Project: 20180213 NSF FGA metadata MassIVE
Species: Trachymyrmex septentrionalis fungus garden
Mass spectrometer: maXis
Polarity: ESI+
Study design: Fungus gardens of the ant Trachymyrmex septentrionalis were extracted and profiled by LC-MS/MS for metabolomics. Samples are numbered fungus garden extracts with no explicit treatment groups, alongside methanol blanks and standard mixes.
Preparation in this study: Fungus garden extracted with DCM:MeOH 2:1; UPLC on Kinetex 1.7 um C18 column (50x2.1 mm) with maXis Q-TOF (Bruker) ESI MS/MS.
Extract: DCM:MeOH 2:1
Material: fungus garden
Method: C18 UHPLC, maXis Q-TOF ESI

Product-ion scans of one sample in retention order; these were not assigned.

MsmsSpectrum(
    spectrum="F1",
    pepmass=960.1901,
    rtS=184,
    mass_to_charge=[308.1508, 309.1554, 339.1689, 340.1737, 341.1761],
    i=[0.247, 0.056, 1.000, 0.231, 0.024]
)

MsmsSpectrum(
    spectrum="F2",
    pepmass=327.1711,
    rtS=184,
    mass_to_charge=[109.1041, 125.0915, 143.0844, 157.0647, 159.0826, 185.0292, 196.1112, 217.0813, 224.1043, 225.1036, 265.1359, 266.1395, 296.1536, 327.1714],
    i=[0.116, 0.117, 0.112, 0.130, 0.155, 0.159, 0.158, 0.114, 0.135, 0.116, 0.403, 0.214, 1.000, 0.165]
)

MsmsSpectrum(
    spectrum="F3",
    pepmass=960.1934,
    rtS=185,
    mass_to_charge=[136.1045, 215.0882, 284.1235, 291.1229, 308.1531, 309.1632, 339.1714, 340.1741, 341.1812, 401.0861, 527.0569, 620.6297, 751.6727, 916.2642],
    i=[0.028, 0.027, 0.023, 0.027, 0.144, 0.026, 1.000, 0.174, 0.032, 0.025, 0.027, 0.023, 0.024, 0.026]
)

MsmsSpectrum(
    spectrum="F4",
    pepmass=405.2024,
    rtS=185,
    mass_to_charge=[97.0674, 118.0884, 146.0575, 168.1093, 225.1283, 252.1085, 253.1181, 315.1315, 343.1689, 344.1364, 344.1736, 372.1701, 377.1143, 403.1698],
    i=[0.098, 0.100, 0.111, 0.119, 0.124, 0.108, 0.112, 0.103, 1.000, 0.133, 0.274, 0.134, 0.098, 0.109]
)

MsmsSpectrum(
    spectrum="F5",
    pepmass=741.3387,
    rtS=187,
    mass_to_charge=[138.0883, 322.1662, 323.1737, 353.0381, 353.0882, 353.1847, 354.1917, 355.1952],
    i=[0.024, 0.417, 0.136, 0.023, 0.022, 1.000, 0.195, 0.056]
)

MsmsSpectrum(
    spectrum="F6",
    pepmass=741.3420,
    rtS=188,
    mass_to_charge=[164.0714, 263.1171, 269.0804, 277.1324, 322.1679, 323.1785, 341.1985, 351.1801, 353.1872, 354.1873, 355.1871, 414.2022, 503.0876, 529.0346],
    i=[0.069, 0.057, 0.070, 0.057, 0.437, 0.187, 0.061, 0.074, 1.000, 0.274, 0.071, 0.066, 0.068, 0.063]
)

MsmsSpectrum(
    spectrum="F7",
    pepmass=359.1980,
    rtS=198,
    mass_to_charge=[152.1087, 192.0652, 193.0742, 194.0859, 206.0847, 218.0832, 254.1280, 295.1438, 296.1478, 326.1644, 327.1690, 341.1855, 342.1887, 359.1962],
    i=[0.111, 0.216, 0.042, 0.035, 0.045, 0.082, 0.036, 0.103, 0.056, 0.104, 0.034, 0.042, 0.047, 1.000]
)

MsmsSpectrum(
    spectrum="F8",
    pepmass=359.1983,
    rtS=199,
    mass_to_charge=[109.0649, 133.1036, 150.1299, 175.0386, 192.0667, 194.0779, 206.0929, 225.1234, 238.0877, 253.1277, 255.1030, 295.1482, 326.1655, 359.1982],
    i=[0.103, 0.100, 0.101, 0.086, 0.111, 0.147, 0.089, 0.127, 0.130, 0.118, 0.120, 0.238, 0.262, 1.000]
)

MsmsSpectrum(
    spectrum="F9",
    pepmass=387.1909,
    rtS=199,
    mass_to_charge=[99.0453, 152.1100, 170.9970, 179.0760, 180.1067, 201.0942, 307.1467, 326.1598, 329.1528, 338.1667, 339.1706, 341.1505, 356.1808, 387.1934],
    i=[0.205, 0.211, 0.216, 0.253, 0.289, 0.194, 0.312, 0.227, 0.220, 0.265, 0.201, 0.333, 0.235, 1.000]
)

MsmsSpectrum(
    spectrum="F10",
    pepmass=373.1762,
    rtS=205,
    mass_to_charge=[161.0874, 163.0614, 175.0666, 176.0719, 213.0798, 214.0799, 259.0855, 298.1685, 313.1205, 314.1205, 342.1563, 343.1620, 344.1729, 373.1731],
    i=[0.075, 0.073, 0.075, 0.213, 0.570, 0.182, 0.125, 0.081, 1.000, 0.218, 0.729, 0.174, 0.103, 0.138]
)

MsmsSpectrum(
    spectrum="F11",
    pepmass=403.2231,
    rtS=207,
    mass_to_charge=[110.0919, 138.1317, 180.1479, 181.0880, 209.1074, 212.1354, 252.1063, 313.1486, 316.2180, 341.1525, 344.2112, 351.1744, 355.2031, 356.2043],
    i=[0.082, 0.142, 0.074, 0.064, 0.068, 0.089, 0.086, 0.065, 0.066, 0.061, 0.060, 0.060, 1.000, 0.107]
)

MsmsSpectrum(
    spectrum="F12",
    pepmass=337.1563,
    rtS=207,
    mass_to_charge=[123.1162, 131.0876, 135.0821, 159.0817, 165.1299, 184.1348, 199.1140, 205.0974, 210.0918, 237.0834, 250.1221, 256.2682, 280.1332, 337.1586],
    i=[0.120, 0.117, 0.196, 0.173, 0.120, 0.115, 0.122, 0.139, 0.130, 0.140, 0.135, 0.380, 0.132, 1.000]
)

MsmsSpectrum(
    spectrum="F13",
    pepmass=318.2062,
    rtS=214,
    mass_to_charge=[107.0535, 107.0897, 129.0258, 137.0232, 146.0351, 169.1087, 171.0522, 204.0782, 204.1380, 213.0946, 215.1483, 244.0657, 300.0858, 318.2098],
    i=[0.094, 0.111, 0.076, 0.076, 0.105, 0.076, 0.089, 0.104, 0.083, 0.116, 0.092, 0.079, 0.074, 1.000]
)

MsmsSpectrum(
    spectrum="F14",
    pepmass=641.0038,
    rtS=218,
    mass_to_charge=[178.1283, 233.1598, 287.0555, 305.1803, 323.0496, 329.1474, 338.1632, 373.0938, 602.0235, 606.2933, 611.2417, 638.2349, 639.2845, 641.0109],
    i=[0.366, 0.351, 0.366, 0.363, 0.634, 0.405, 0.363, 0.443, 1.000, 0.458, 0.431, 0.389, 0.561, 0.416]
)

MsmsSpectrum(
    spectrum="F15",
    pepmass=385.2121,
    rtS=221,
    mass_to_charge=[122.0938, 134.0967, 178.1144, 179.1266, 234.0901, 255.1063, 324.1839, 325.1454, 326.1948, 339.1642, 340.1730, 354.1873, 355.1988, 356.2003],
    i=[0.253, 0.162, 0.420, 0.258, 0.151, 0.215, 0.177, 0.182, 0.324, 0.932, 0.246, 1.000, 0.171, 0.220]
)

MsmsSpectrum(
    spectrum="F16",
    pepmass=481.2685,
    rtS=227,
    mass_to_charge=[120.0882, 139.0821, 155.0817, 162.0559, 163.0743, 188.0693, 199.1077, 204.0842, 212.1666, 214.0891, 283.0345, 292.1909, 329.1993, 481.2649],
    i=[0.070, 0.087, 0.070, 0.107, 0.080, 0.076, 0.108, 0.092, 0.071, 0.071, 0.087, 0.070, 0.086, 1.000]
)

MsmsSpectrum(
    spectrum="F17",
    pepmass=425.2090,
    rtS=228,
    mass_to_charge=[156.0803, 158.0612, 161.0851, 172.0784, 180.0780, 180.1040, 182.1165, 194.1157, 251.1531, 252.1237, 283.1677, 351.1917, 353.2024, 425.2041],
    i=[0.126, 0.137, 0.180, 0.757, 0.134, 1.000, 0.231, 0.237, 0.242, 0.316, 0.154, 0.346, 0.210, 0.329]
)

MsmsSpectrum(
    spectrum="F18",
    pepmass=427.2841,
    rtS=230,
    mass_to_charge=[140.0743, 155.0881, 161.0962, 191.1096, 225.1302, 255.1743, 263.1480, 277.1705, 283.1717, 284.1757, 311.2068, 353.2114, 354.2182, 409.2815],
    i=[0.257, 0.198, 0.218, 0.492, 0.832, 0.373, 0.228, 0.214, 1.000, 0.220, 0.282, 0.937, 0.251, 0.424]
)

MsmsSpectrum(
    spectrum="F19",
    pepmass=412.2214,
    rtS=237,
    mass_to_charge=[119.0868, 136.0769, 188.0730, 232.1138, 248.1089, 250.1213, 252.1024, 253.0999, 279.1176, 306.1429, 308.1511, 336.1472, 337.1485, 367.1672],
    i=[0.492, 0.516, 0.627, 0.246, 0.265, 0.229, 0.208, 0.621, 0.196, 0.267, 0.234, 0.770, 0.296, 1.000]
)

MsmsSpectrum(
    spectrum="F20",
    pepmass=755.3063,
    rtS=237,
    mass_to_charge=[109.0999, 233.0731, 313.0834, 333.2026, 358.1273, 359.1299, 367.1652, 368.1688, 383.1925, 389.1514, 390.1599, 391.1583, 391.1989, 407.1775],
    i=[0.050, 0.082, 0.053, 0.048, 1.000, 0.393, 0.126, 0.058, 0.046, 0.730, 0.190, 0.057, 0.096, 0.051]
)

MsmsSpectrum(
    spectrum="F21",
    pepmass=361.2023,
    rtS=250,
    mass_to_charge=[107.0862, 110.1086, 137.0609, 149.0664, 153.1156, 192.0982, 203.1494, 206.1205, 212.1198, 221.1570, 226.1356, 238.1315, 263.1395, 283.1743],
    i=[0.166, 0.188, 1.000, 0.241, 0.179, 0.224, 0.168, 0.181, 0.219, 0.166, 0.246, 0.351, 0.166, 0.588]
)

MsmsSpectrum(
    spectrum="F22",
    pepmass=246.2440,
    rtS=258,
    mass_to_charge=[102.0915, 123.0424, 138.1297, 156.1742, 170.0825, 196.0828, 201.1278, 203.0567, 203.2178, 209.1356, 211.0672, 228.2301, 229.2388, 246.2449],
    i=[0.130, 0.102, 0.087, 0.102, 0.083, 0.081, 0.082, 0.073, 0.135, 0.106, 0.105, 0.058, 0.100, 1.000]
)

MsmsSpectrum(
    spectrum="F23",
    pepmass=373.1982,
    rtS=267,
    mass_to_charge=[97.0284, 115.0747, 145.0614, 159.1186, 163.0753, 176.1423, 197.1362, 199.1572, 203.1452, 247.1373, 258.0278, 259.0642, 285.0119, 373.2029],
    i=[0.144, 0.104, 0.109, 0.131, 0.107, 0.113, 0.135, 0.116, 0.159, 0.141, 0.116, 0.109, 0.109, 1.000]
)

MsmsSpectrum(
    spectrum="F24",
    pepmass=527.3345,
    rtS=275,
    mass_to_charge=[109.1022, 113.0658, 145.1025, 185.1373, 198.1373, 219.1766, 266.1676, 403.2919, 405.3239, 484.3385, 495.2744, 507.1751, 511.2510, 527.3341],
    i=[0.042, 0.044, 0.055, 0.051, 0.032, 0.040, 0.044, 0.036, 0.037, 0.033, 0.041, 0.037, 0.032, 1.000]
)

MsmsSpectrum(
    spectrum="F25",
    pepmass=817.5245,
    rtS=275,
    mass_to_charge=[185.0956, 187.1487, 267.1732, 313.1801, 314.1841, 315.1886, 331.1884, 405.3084, 451.3164],
    i=[0.159, 0.030, 0.032, 1.000, 0.187, 0.026, 0.098, 0.028, 0.032]
)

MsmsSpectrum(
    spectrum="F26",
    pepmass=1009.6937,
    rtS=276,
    mass_to_charge=[125.1002, 175.1489, 187.1526, 201.1630, 203.1794, 405.3185, 433.3072, 441.3389, 451.3221, 452.3268, 469.3326, 470.3320, 487.3394, 503.3376],
    i=[0.296, 0.228, 0.407, 0.312, 0.321, 0.578, 0.349, 0.286, 1.000, 0.330, 0.790, 0.446, 0.305, 0.438]
)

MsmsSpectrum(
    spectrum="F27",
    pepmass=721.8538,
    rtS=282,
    mass_to_charge=[129.0653, 145.0497, 147.0667, 168.1082, 187.1495, 189.1671, 191.1810, 217.2005, 426.2225, 439.2347, 630.4177, 631.4279, 632.4268, 648.4158],
    i=[0.160, 0.344, 0.258, 0.164, 0.189, 0.281, 0.385, 0.176, 0.150, 0.224, 1.000, 0.669, 0.274, 0.195]
)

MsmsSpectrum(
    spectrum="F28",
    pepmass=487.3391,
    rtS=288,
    mass_to_charge=[107.0945, 157.1020, 173.1325, 175.0904, 175.1490, 187.1506, 189.1632, 203.1423, 205.1621, 209.1306, 277.1433, 319.1820, 331.2286, 487.3464],
    i=[0.217, 0.214, 0.405, 0.194, 0.319, 0.347, 0.380, 0.270, 0.202, 0.217, 0.182, 0.187, 0.243, 1.000]
)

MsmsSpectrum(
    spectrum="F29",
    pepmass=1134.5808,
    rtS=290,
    mass_to_charge=[191.1799, 203.1818, 227.1358, 391.3428, 425.2146, 437.3380, 438.2307, 572.3491, 628.3981, 629.3995, 646.4070, 647.4155, 664.4167, 665.4171],
    i=[0.184, 0.102, 0.113, 0.120, 0.141, 0.101, 0.102, 0.106, 1.000, 0.393, 0.743, 0.245, 0.255, 0.271]
)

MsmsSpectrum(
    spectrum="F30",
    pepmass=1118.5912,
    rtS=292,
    mass_to_charge=[147.0682, 191.1798, 231.1745, 255.0884, 411.3620, 421.3465, 426.2299, 438.2301, 440.2435, 630.4136, 631.4193, 632.4211, 648.4285, 649.4351],
    i=[0.100, 0.259, 0.093, 0.099, 0.133, 0.183, 0.107, 0.155, 0.217, 1.000, 0.413, 0.111, 0.486, 0.265]
)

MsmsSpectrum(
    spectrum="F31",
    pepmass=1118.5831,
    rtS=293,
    mass_to_charge=[175.1552, 177.1652, 191.1844, 205.1960, 243.2082, 273.0957, 309.1202, 421.3480, 439.3591, 440.2442, 630.4085, 631.4199, 648.4291, 649.4402],
    i=[0.139, 0.154, 0.130, 0.114, 0.102, 0.169, 0.153, 0.212, 0.112, 0.193, 1.000, 0.561, 0.510, 0.128]
)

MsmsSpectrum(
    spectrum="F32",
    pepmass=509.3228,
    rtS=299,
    mass_to_charge=[120.0778, 136.0762, 137.1313, 139.1138, 175.1458, 185.1343, 228.1422, 327.1740, 335.2468, 451.1920, 465.3284, 466.3430, 506.3211, 509.3236],
    i=[0.202, 0.206, 0.227, 0.211, 0.202, 0.282, 0.278, 0.221, 0.236, 0.202, 0.394, 0.417, 0.400, 1.000]
)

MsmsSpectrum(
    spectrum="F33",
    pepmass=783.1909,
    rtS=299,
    mass_to_charge=[147.0439, 148.0484, 177.0569, 178.0588, 191.1408, 207.7835, 241.0867, 269.0792, 287.0663, 299.2069, 409.1630, 485.1653, 641.2606, 737.3555],
    i=[1.000, 0.132, 0.346, 0.088, 0.073, 0.071, 0.088, 0.075, 0.074, 0.067, 0.129, 0.079, 0.068, 0.068]
)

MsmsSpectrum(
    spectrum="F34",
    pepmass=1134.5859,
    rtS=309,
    mass_to_charge=[147.0691, 173.1283, 191.1795, 273.1008, 309.1173, 430.2113, 511.3053, 511.3368, 622.0220, 628.3970, 630.4258, 646.4109, 647.4022, 664.4172],
    i=[0.302, 0.139, 0.179, 0.235, 0.290, 0.160, 0.139, 0.270, 0.225, 0.261, 0.138, 1.000, 0.397, 0.223]
)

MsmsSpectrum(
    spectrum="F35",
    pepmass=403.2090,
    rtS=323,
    mass_to_charge=[95.0516, 95.0878, 111.0443, 149.1072, 179.0844, 189.0953, 230.1402, 238.1244, 249.1048, 270.2411, 286.2014, 310.1831, 331.1294, 403.2084],
    i=[0.109, 0.133, 0.114, 0.124, 0.107, 0.111, 0.148, 0.102, 0.157, 0.099, 0.254, 0.101, 0.169, 1.000]
)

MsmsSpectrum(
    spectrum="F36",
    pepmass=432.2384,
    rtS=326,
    mass_to_charge=[111.0497, 119.0869, 135.0315, 135.0847, 142.0801, 147.0633, 149.0603, 161.0944, 203.1819, 205.1176, 232.1826, 265.0581, 357.1775, 379.3340],
    i=[0.116, 1.000, 0.074, 0.224, 0.097, 0.066, 0.064, 0.063, 0.101, 0.061, 0.076, 0.067, 0.102, 0.061]
)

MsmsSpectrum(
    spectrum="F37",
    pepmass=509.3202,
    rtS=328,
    mass_to_charge=[109.0679, 111.0542, 181.0845, 187.1449, 191.1034, 222.1647, 315.2272, 323.2471, 331.2327, 365.1862, 391.1354, 391.2047, 468.9785, 507.3107],
    i=[0.063, 0.082, 0.071, 0.086, 0.072, 0.074, 0.074, 0.066, 0.067, 0.074, 0.064, 0.087, 0.067, 1.000]
)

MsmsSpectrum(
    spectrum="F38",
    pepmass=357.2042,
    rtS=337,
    mass_to_charge=[105.0400, 113.1022, 119.0713, 119.0934, 168.1604, 171.1155, 179.0334, 220.1038, 223.1469, 278.0602, 301.0757, 315.0619, 329.0671, 330.0716],
    i=[0.179, 0.168, 0.160, 0.154, 0.148, 0.162, 0.164, 0.132, 0.150, 0.221, 0.182, 0.134, 1.000, 0.160]
)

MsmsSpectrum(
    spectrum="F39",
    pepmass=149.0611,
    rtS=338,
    mass_to_charge=[105.0344, 105.0652, 106.0388, 149.0600],
    i=[1.000, 0.071, 0.104, 0.238]
)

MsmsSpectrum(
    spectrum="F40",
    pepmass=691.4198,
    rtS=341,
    mass_to_charge=[98.0601, 150.1074, 184.0757, 197.1546, 329.2061, 330.2053, 339.1070, 357.2049, 358.2076, 359.2161, 373.2337, 375.2090, 409.1992, 689.3904],
    i=[0.042, 0.042, 0.079, 0.041, 0.110, 0.049, 0.048, 1.000, 0.181, 0.062, 0.045, 0.074, 0.051, 0.051]
)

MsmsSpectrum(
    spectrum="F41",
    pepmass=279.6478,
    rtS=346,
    mass_to_charge=[135.1174, 137.0647, 147.0413, 148.0506, 166.0672, 181.0329, 184.0751, 192.9633, 201.0444, 203.1059, 205.1005, 206.9958, 216.9765, 240.1030],
    i=[0.223, 0.247, 0.202, 0.382, 0.235, 0.301, 1.000, 0.194, 0.202, 0.213, 0.184, 0.190, 0.358, 0.604]
)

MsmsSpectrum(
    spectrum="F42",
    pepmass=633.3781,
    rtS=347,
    mass_to_charge=[121.1001, 123.1239, 137.1303, 147.0418, 175.1496, 251.1836, 273.1982, 295.2094, 405.3154, 423.3233, 424.3350, 469.3301, 470.3360, 471.3445],
    i=[0.183, 0.157, 0.111, 0.182, 0.153, 0.115, 0.131, 0.113, 0.186, 0.666, 0.162, 1.000, 0.262, 0.131]
)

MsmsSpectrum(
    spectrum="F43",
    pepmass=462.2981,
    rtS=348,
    mass_to_charge=[109.1033, 113.0983, 119.0846, 121.1034, 126.0324, 137.0048, 164.0933, 182.0595, 183.0629, 183.1147, 191.1823, 337.2797, 399.3369, 443.2811],
    i=[0.119, 0.152, 0.116, 0.153, 0.268, 0.147, 0.102, 1.000, 0.116, 0.116, 0.131, 0.380, 0.099, 0.108]
)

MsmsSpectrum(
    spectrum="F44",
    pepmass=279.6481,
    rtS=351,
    mass_to_charge=[104.1081, 109.1051, 112.9917, 162.9426, 184.0744, 204.0560, 216.9694, 228.9779, 241.1125, 250.1066, 251.1273, 254.9946, 258.0378, 264.1064],
    i=[0.231, 0.156, 0.329, 0.159, 1.000, 0.169, 0.177, 0.256, 0.116, 0.231, 0.140, 0.159, 0.119, 0.141]
)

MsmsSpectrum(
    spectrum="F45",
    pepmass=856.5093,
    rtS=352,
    mass_to_charge=[104.1073, 184.0730, 235.1452, 318.2160, 378.2449, 438.2652, 483.2475, 484.2530, 494.2493, 507.3113, 541.3494, 542.3226, 543.3228, 544.3201],
    i=[0.182, 0.094, 0.061, 0.089, 0.057, 0.070, 0.654, 0.257, 0.062, 0.061, 0.068, 1.000, 0.176, 0.078]
)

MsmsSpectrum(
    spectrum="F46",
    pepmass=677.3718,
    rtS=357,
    mass_to_charge=[109.0656, 151.0426, 162.0700, 164.0897, 165.9322, 277.1835, 348.1145, 383.0651, 399.0949, 515.3187, 557.3439, 648.3083, 675.4227, 677.3697],
    i=[0.053, 0.068, 0.048, 0.052, 0.054, 0.050, 0.055, 0.054, 0.052, 0.138, 0.051, 0.048, 0.080, 1.000]
)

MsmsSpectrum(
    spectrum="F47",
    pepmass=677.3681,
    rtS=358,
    mass_to_charge=[125.0598, 133.1021, 347.1913, 359.2200, 361.1992, 365.1442, 375.1992, 389.1956, 449.3721, 469.2025, 479.7135, 480.2980, 515.3179, 528.3679],
    i=[0.533, 0.595, 0.564, 0.457, 0.554, 0.497, 0.502, 0.457, 0.518, 0.502, 0.492, 0.728, 1.000, 0.487]
)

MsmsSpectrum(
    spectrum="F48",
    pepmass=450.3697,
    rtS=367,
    mass_to_charge=[119.0889, 123.1183, 153.0927, 161.1225, 175.1558, 199.1471, 211.1575, 213.1661, 223.1516, 225.1592, 231.2206, 303.1665, 327.2352, 450.3737],
    i=[0.158, 0.073, 0.073, 0.093, 0.083, 0.072, 0.089, 0.083, 0.075, 0.145, 0.075, 0.075, 0.083, 1.000]
)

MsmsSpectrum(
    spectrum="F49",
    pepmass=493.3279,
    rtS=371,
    mass_to_charge=[112.0746, 140.0674, 157.0839, 184.0762, 188.1552, 205.1181, 255.1458, 275.2090, 291.2056, 370.1557, 382.1742, 448.3476, 491.2576, 493.3279],
    i=[0.025, 0.024, 0.027, 0.033, 0.028, 0.026, 0.028, 0.022, 0.027, 0.025, 0.022, 0.024, 0.029, 1.000]
)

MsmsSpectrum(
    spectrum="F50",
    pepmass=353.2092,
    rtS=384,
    mass_to_charge=[133.0692, 156.1003, 177.1385, 274.2147, 310.3064, 336.2317, 351.0568, 351.2127, 353.2130],
    i=[0.099, 0.139, 0.146, 0.093, 0.113, 0.070, 0.079, 0.119, 1.000]
)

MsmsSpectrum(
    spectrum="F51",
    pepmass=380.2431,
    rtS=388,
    mass_to_charge=[159.1212, 188.1190, 207.0309, 227.1712, 228.0590, 229.9417, 245.2361, 268.1194, 268.2576, 310.3064, 323.1217, 336.1858, 373.9590, 380.2445],
    i=[0.125, 0.142, 0.174, 0.113, 0.115, 0.167, 0.169, 0.696, 0.189, 0.150, 0.116, 0.138, 0.118, 1.000]
)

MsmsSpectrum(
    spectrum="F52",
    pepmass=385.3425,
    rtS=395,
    mass_to_charge=[107.0869, 109.1039, 121.1007, 138.0580, 156.0915, 268.3019, 269.2990, 292.2936, 293.2886, 294.3006, 310.3066, 311.3114, 339.1577, 383.1337],
    i=[0.100, 0.122, 0.114, 0.117, 0.100, 1.000, 0.191, 0.111, 0.223, 0.107, 0.414, 0.178, 0.101, 0.139]
)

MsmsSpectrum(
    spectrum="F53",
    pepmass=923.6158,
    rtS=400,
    mass_to_charge=[123.0872, 277.2091, 323.1469, 323.2009, 324.2000, 332.1993, 341.2103, 341.3724, 342.2177, 412.6609, 420.1955, 429.2586, 492.3202, 511.3457],
    i=[0.025, 0.026, 0.032, 1.000, 0.273, 0.025, 0.948, 0.026, 0.183, 0.025, 0.033, 0.026, 0.034, 0.028]
)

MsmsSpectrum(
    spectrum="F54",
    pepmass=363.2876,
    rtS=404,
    mass_to_charge=[121.1006, 159.1228, 213.1513, 215.1364, 262.1038, 291.1449, 363.2863],
    i=[0.072, 0.100, 0.075, 0.061, 0.065, 0.039, 1.000]
)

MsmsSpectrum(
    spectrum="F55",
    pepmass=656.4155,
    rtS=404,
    mass_to_charge=[109.1062, 180.1406, 198.1547, 227.1335, 254.1746, 278.1163, 296.1443, 313.2732, 352.1486, 354.1578, 367.2827, 481.3836, 590.3837, 591.3813],
    i=[0.328, 0.231, 0.276, 0.243, 0.318, 0.519, 0.285, 0.307, 1.000, 0.245, 0.231, 0.379, 0.821, 0.755]
)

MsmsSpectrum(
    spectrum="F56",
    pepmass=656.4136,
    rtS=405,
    mass_to_charge=[133.0789, 180.1394, 191.1802, 206.0417, 278.1125, 279.2081, 283.3009, 311.2187, 313.2777, 334.1407, 352.1471, 590.3778, 595.1630, 653.3101],
    i=[0.182, 1.000, 0.529, 0.185, 0.482, 0.182, 0.187, 0.262, 0.602, 0.325, 0.733, 0.518, 0.456, 0.240]
)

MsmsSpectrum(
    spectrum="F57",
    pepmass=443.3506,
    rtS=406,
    mass_to_charge=[175.1158, 184.0762, 187.1392, 201.1646, 202.1697, 247.1182, 267.1762, 283.2625, 284.2705, 299.2391, 325.2768, 369.2943, 382.3034, 441.4080],
    i=[0.311, 0.252, 0.311, 0.358, 0.287, 0.267, 0.380, 1.000, 0.326, 0.260, 0.260, 0.297, 0.240, 0.316]
)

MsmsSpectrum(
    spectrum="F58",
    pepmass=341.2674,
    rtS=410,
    mass_to_charge=[125.0616, 145.0205, 147.0461, 159.1184, 170.0945, 172.0850, 191.1442, 194.9544, 209.0541, 239.0734, 253.0687, 283.2642, 297.2353, 341.2647],
    i=[0.093, 0.089, 0.122, 0.080, 0.195, 0.086, 0.109, 0.098, 0.105, 0.092, 0.092, 0.130, 0.075, 1.000]
)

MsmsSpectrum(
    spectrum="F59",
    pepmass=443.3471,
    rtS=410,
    mass_to_charge=[119.0837, 133.1023, 165.0902, 166.0882, 166.1113, 173.0963, 173.1353, 181.1195, 185.1285, 199.1437, 235.1711, 271.3251, 359.1831, 428.3640],
    i=[0.293, 0.204, 1.000, 0.127, 0.124, 0.119, 0.171, 0.394, 0.190, 0.157, 0.168, 0.124, 0.117, 0.128]
)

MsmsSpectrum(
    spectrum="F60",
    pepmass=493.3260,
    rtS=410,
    mass_to_charge=[98.0717, 149.0872, 191.1097, 199.1514, 221.1248, 222.1261, 263.1762, 266.1505, 269.2270, 309.1801, 433.2545, 435.3056, 473.2692, 493.3248],
    i=[0.188, 0.188, 0.189, 0.219, 0.167, 0.174, 0.206, 0.180, 0.195, 0.193, 0.174, 0.161, 0.180, 1.000]
)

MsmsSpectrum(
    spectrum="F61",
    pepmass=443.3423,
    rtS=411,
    mass_to_charge=[99.0418, 135.1171, 147.0823, 149.0991, 161.1206, 165.0874, 173.1348, 181.1194, 187.1509, 279.1501, 325.2375, 412.2932, 441.3306, 443.3380],
    i=[0.213, 0.290, 0.262, 0.176, 0.237, 0.436, 0.370, 0.345, 0.292, 0.201, 0.255, 0.174, 0.313, 1.000]
)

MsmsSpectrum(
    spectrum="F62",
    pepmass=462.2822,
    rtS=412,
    mass_to_charge=[107.0796, 181.1244, 182.1380, 189.1660, 208.1376, 247.1417, 281.2315, 283.2052, 292.9613, 350.1485, 371.2053, 402.2603, 423.3648, 462.2798],
    i=[0.185, 0.224, 0.159, 0.185, 0.435, 0.202, 0.161, 0.171, 0.195, 0.375, 0.155, 0.639, 0.173, 1.000]
)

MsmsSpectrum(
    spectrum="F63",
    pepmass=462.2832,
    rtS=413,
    mass_to_charge=[121.0682, 175.1471, 181.1243, 207.0342, 208.1376, 226.1448, 258.2292, 290.1356, 350.1588, 402.2617, 403.2646, 412.2040, 459.3061, 462.2825],
    i=[0.153, 0.154, 0.426, 0.162, 0.314, 0.360, 0.153, 0.260, 0.310, 0.328, 0.195, 0.153, 0.205, 1.000]
)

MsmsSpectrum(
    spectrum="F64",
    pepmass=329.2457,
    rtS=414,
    mass_to_charge=[118.0923, 121.1016, 131.0872, 170.1067, 171.1189, 176.1517, 203.8988, 221.1362, 240.2667, 271.2205, 293.2512, 326.3736, 327.3831, 329.2469],
    i=[0.107, 0.085, 0.107, 0.108, 0.127, 0.124, 0.091, 0.080, 0.088, 0.084, 0.075, 0.103, 0.154, 1.000]
)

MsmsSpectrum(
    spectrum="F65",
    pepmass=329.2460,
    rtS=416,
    mass_to_charge=[107.0510, 107.1039, 124.0480, 131.0858, 161.0979, 163.1167, 169.1104, 179.0890, 227.1422, 233.2258, 254.2074, 267.2689, 327.3857, 329.2495],
    i=[0.126, 0.151, 0.192, 0.152, 0.145, 0.130, 0.126, 0.142, 0.142, 0.126, 0.130, 0.151, 0.403, 1.000]
)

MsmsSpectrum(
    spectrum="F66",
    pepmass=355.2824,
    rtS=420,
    mass_to_charge=[101.0279, 105.0712, 121.1023, 123.0877, 136.1142, 140.9861, 243.1761, 255.1634, 258.9843, 263.2013, 309.2294, 311.2709, 355.2787],
    i=[0.115, 0.105, 0.078, 0.096, 0.100, 0.077, 0.077, 0.069, 0.107, 0.084, 0.079, 0.170, 1.000]
)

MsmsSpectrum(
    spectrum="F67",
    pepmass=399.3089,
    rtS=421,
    mass_to_charge=[107.0883, 115.9624, 116.9728, 123.0843, 136.1210, 159.1185, 172.1317, 173.1314, 215.1913, 286.2559, 306.9737, 333.9532, 397.2270, 399.3071],
    i=[0.147, 0.107, 0.109, 0.106, 0.071, 0.147, 0.104, 0.075, 0.086, 0.077, 0.080, 0.105, 0.144, 1.000]
)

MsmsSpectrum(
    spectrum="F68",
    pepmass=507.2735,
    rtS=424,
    mass_to_charge=[174.1327, 191.0731, 193.0924, 225.0812, 247.1560, 280.1228, 282.1769, 302.2958, 321.2127, 359.1798, 465.3359, 466.3346, 505.3565, 507.2768],
    i=[0.060, 0.060, 0.064, 0.054, 0.055, 0.075, 0.059, 0.065, 0.089, 0.066, 0.061, 0.055, 0.093, 1.000]
)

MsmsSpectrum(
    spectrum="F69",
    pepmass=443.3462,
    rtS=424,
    mass_to_charge=[119.0891, 121.1027, 123.1172, 157.0995, 161.1341, 173.1292, 190.1691, 191.1091, 199.1452, 201.1640, 213.1356, 243.1330, 252.1953, 441.3001],
    i=[0.642, 0.783, 0.637, 0.590, 0.991, 0.679, 1.000, 0.741, 0.547, 0.609, 0.618, 0.571, 0.533, 0.868]
)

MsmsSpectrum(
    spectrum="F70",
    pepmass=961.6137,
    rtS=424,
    mass_to_charge=[145.0987, 186.1376, 187.1061, 399.1884, 409.3139, 423.1682, 507.2712, 507.4080, 508.2771, 509.2798, 509.3297, 509.4681, 511.2879, 516.2250],
    i=[0.046, 0.031, 0.035, 0.031, 0.042, 0.039, 1.000, 0.031, 0.350, 0.108, 0.070, 0.030, 0.042, 0.035]
)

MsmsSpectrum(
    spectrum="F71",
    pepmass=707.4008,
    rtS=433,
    mass_to_charge=[139.1419, 176.1126, 177.0864, 184.0743, 237.0738, 237.1048, 240.1211, 251.0876, 579.3651, 657.4783, 676.5485, 704.4457, 705.5112, 707.4006],
    i=[0.108, 0.116, 0.112, 0.253, 0.144, 0.107, 0.106, 0.133, 0.104, 0.110, 0.107, 0.139, 0.258, 1.000]
)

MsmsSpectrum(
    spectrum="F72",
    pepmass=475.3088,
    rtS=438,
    mass_to_charge=[95.0891, 97.1060, 121.1026, 141.0909, 173.1357, 174.1401, 175.1495, 185.1324, 203.1792, 231.1362, 231.2094, 249.1596, 307.1051, 459.3416],
    i=[0.163, 0.106, 0.096, 0.093, 1.000, 0.134, 0.138, 0.720, 0.238, 0.142, 0.100, 0.103, 0.101, 0.114]
)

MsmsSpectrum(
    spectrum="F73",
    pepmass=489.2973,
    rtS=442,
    mass_to_charge=[109.0593, 133.1062, 147.1214, 150.0971, 181.1235, 189.1649, 252.1411, 265.1392, 322.2790, 340.2702, 449.3026, 450.3030, 487.3363, 489.2979],
    i=[0.021, 0.023, 0.025, 0.027, 0.028, 0.022, 0.021, 0.021, 0.021, 0.024, 0.106, 0.032, 0.023, 1.000]
)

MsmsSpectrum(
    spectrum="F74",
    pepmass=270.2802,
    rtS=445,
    mass_to_charge=[102.0950, 116.1066, 130.1595, 136.0845, 143.0592, 145.0989, 169.1027, 187.0996, 241.1470, 270.2836],
    i=[0.159, 0.170, 0.138, 0.129, 0.165, 0.100, 0.083, 0.107, 0.109, 1.000]
)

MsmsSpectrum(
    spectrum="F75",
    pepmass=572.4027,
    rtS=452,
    mass_to_charge=[121.1035, 166.0755, 171.1203, 175.1365, 275.2006, 371.2307, 437.3399, 438.3419, 439.3506, 447.2909, 505.3366, 531.3198, 563.3684, 570.3888],
    i=[0.233, 0.185, 0.159, 0.142, 0.150, 0.142, 1.000, 0.904, 0.321, 0.348, 0.262, 0.149, 0.167, 0.192]
)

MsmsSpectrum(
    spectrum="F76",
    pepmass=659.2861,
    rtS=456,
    mass_to_charge=[121.1000, 136.0641, 167.1033, 171.1163, 233.1253, 323.1935, 347.0958, 357.1990, 436.3551, 438.3386, 628.4825, 645.3611, 657.4191, 659.2919],
    i=[0.145, 0.145, 0.167, 0.164, 0.153, 0.142, 0.145, 0.191, 0.170, 0.155, 0.272, 0.160, 0.732, 1.000]
)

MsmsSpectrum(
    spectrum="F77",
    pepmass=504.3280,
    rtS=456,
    mass_to_charge=[134.1079, 179.0766, 189.1644, 194.0834, 249.1086, 250.1151, 254.1367, 390.1877, 444.3033, 463.3125, 464.3161, 501.3213, 502.3230, 504.3319],
    i=[0.229, 0.345, 0.242, 0.277, 0.240, 0.259, 0.250, 0.277, 0.746, 0.401, 0.271, 0.375, 0.605, 1.000]
)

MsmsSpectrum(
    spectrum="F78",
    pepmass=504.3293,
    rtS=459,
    mass_to_charge=[107.0489, 163.1108, 181.1155, 190.1239, 208.1391, 236.1275, 237.1283, 249.1111, 254.1369, 392.2138, 444.3122, 445.3073, 463.3502, 504.3280],
    i=[0.143, 0.173, 0.109, 0.104, 0.196, 0.265, 0.125, 0.159, 0.297, 0.264, 0.589, 0.175, 0.108, 1.000]
)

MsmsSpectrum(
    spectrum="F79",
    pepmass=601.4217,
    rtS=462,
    mass_to_charge=[95.0898, 175.1317, 186.1356, 190.1106, 208.1191, 332.2023, 389.2554, 445.2752, 483.3160, 487.3189, 505.3506, 511.3999, 563.3743, 599.4050],
    i=[0.404, 0.432, 0.716, 0.404, 0.421, 0.575, 0.976, 0.505, 0.414, 0.446, 1.000, 0.481, 0.639, 0.442]
)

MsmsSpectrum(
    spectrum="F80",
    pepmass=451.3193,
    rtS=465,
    mass_to_charge=[107.0882, 109.1077, 149.0976, 160.1191, 161.1292, 173.1278, 175.1089, 177.1025, 203.1406, 323.2023, 407.3227, 435.3175, 448.3857, 451.3140],
    i=[0.041, 0.038, 0.036, 0.034, 0.032, 0.029, 0.041, 0.032, 0.077, 0.034, 0.086, 0.069, 0.029, 1.000]
)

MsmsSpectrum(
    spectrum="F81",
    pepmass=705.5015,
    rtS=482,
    mass_to_charge=[173.1305, 184.0726, 324.1640, 327.0717, 327.0891, 453.2222, 454.2303, 563.5023, 565.5145, 566.5294, 579.3578, 580.3603, 703.5023, 705.5030],
    i=[0.168, 0.484, 0.120, 0.232, 0.232, 0.890, 0.128, 0.130, 1.000, 0.384, 0.534, 0.417, 0.139, 0.703]
)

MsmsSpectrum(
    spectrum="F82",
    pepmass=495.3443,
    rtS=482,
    mass_to_charge=[153.0919, 184.0679, 199.0612, 231.2121, 256.1346, 331.2605, 342.2912, 351.2210, 415.3568, 451.3224, 463.3222, 477.3199, 493.3373, 495.3476],
    i=[0.140, 0.108, 0.090, 0.116, 0.111, 0.103, 0.102, 0.099, 0.119, 0.089, 0.112, 0.113, 0.219, 1.000]
)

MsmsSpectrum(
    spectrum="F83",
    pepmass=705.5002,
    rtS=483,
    mass_to_charge=[95.0887, 184.0739, 185.0865, 254.2539, 263.2798, 327.0805, 453.2351, 454.2227, 565.5218, 566.5212, 579.3584, 580.3672, 703.4678, 705.4982],
    i=[0.242, 0.506, 0.132, 0.153, 0.129, 0.359, 0.188, 0.284, 0.423, 0.164, 0.589, 0.133, 0.211, 1.000]
)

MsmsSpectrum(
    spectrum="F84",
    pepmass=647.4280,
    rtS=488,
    mass_to_charge=[107.0892, 115.0744, 133.1013, 211.0985, 268.0925, 284.1481, 459.3260, 460.3217, 461.3374, 462.3432, 590.4081, 603.4404, 645.4191, 647.4274],
    i=[0.010, 0.009, 0.010, 0.019, 0.013, 0.013, 0.342, 0.080, 0.032, 0.015, 0.032, 0.010, 0.030, 1.000]
)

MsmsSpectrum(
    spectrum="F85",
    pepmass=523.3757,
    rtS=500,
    mass_to_charge=[98.9879, 116.0712, 121.1039, 135.1140, 184.0780, 209.1146, 221.1573, 256.1016, 357.1829, 479.3536, 480.3620, 521.4137, 521.4966, 523.3742],
    i=[0.018, 0.021, 0.029, 0.037, 0.022, 0.024, 0.019, 0.023, 0.016, 0.023, 0.025, 0.126, 0.030, 1.000]
)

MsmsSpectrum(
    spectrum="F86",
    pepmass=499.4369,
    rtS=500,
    mass_to_charge=[135.1163, 191.1800, 209.1887, 210.1961, 219.2101, 313.2759, 425.3487, 439.3600, 461.3350, 462.3324, 478.3381, 479.3509, 496.3472, 497.3516],
    i=[0.052, 0.054, 0.055, 0.049, 0.061, 0.101, 0.080, 0.204, 0.183, 0.046, 0.135, 0.100, 1.000, 0.311]
)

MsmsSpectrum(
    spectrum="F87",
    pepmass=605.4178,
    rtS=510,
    mass_to_charge=[109.1020, 123.1150, 148.0876, 173.1360, 183.0620, 193.1234, 207.1376, 257.2295, 445.3441, 446.3453, 463.3513, 603.4073, 603.4750, 605.4165],
    i=[0.085, 0.109, 0.144, 0.170, 0.744, 0.105, 0.093, 0.099, 0.514, 0.120, 0.112, 0.179, 0.093, 1.000]
)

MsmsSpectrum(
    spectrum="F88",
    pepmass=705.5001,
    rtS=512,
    mass_to_charge=[251.0530, 327.0787, 328.0841, 423.3624, 439.3625, 453.2204, 454.2237, 563.5061, 564.5018, 565.5174, 566.5185, 579.3622, 580.3633, 705.4981],
    i=[0.079, 0.384, 0.161, 0.098, 0.084, 0.503, 0.240, 0.257, 0.089, 0.645, 0.197, 0.942, 0.248, 1.000]
)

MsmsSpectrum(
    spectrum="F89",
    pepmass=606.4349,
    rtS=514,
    mass_to_charge=[189.1259, 190.1288, 217.1212, 235.1351, 258.1530, 259.1576, 276.1604, 277.1626, 322.1690, 336.1846, 337.1801, 364.1762, 434.2880, 606.4343],
    i=[0.160, 0.140, 0.342, 0.370, 0.571, 0.166, 1.000, 0.211, 0.490, 0.603, 0.143, 0.137, 0.288, 0.485]
)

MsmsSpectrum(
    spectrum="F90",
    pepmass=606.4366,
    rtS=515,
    mass_to_charge=[121.1046, 217.1199, 235.1314, 258.1473, 259.1523, 276.1617, 322.1631, 336.1816, 337.1850, 421.3451, 434.2922, 435.2905, 437.3439, 603.4122],
    i=[0.220, 0.691, 0.419, 0.479, 0.243, 1.000, 0.455, 0.705, 0.302, 0.290, 0.479, 0.221, 0.656, 0.219]
)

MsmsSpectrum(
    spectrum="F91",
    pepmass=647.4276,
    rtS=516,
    mass_to_charge=[169.0475, 203.1793, 215.1875, 225.0730, 227.0867, 423.3581, 459.3274, 460.3116, 461.3324, 587.3913, 644.4218, 645.4091, 645.4707, 647.4266],
    i=[0.048, 0.051, 0.056, 0.068, 0.080, 0.057, 0.238, 0.104, 0.088, 0.072, 0.050, 0.080, 0.096, 1.000]
)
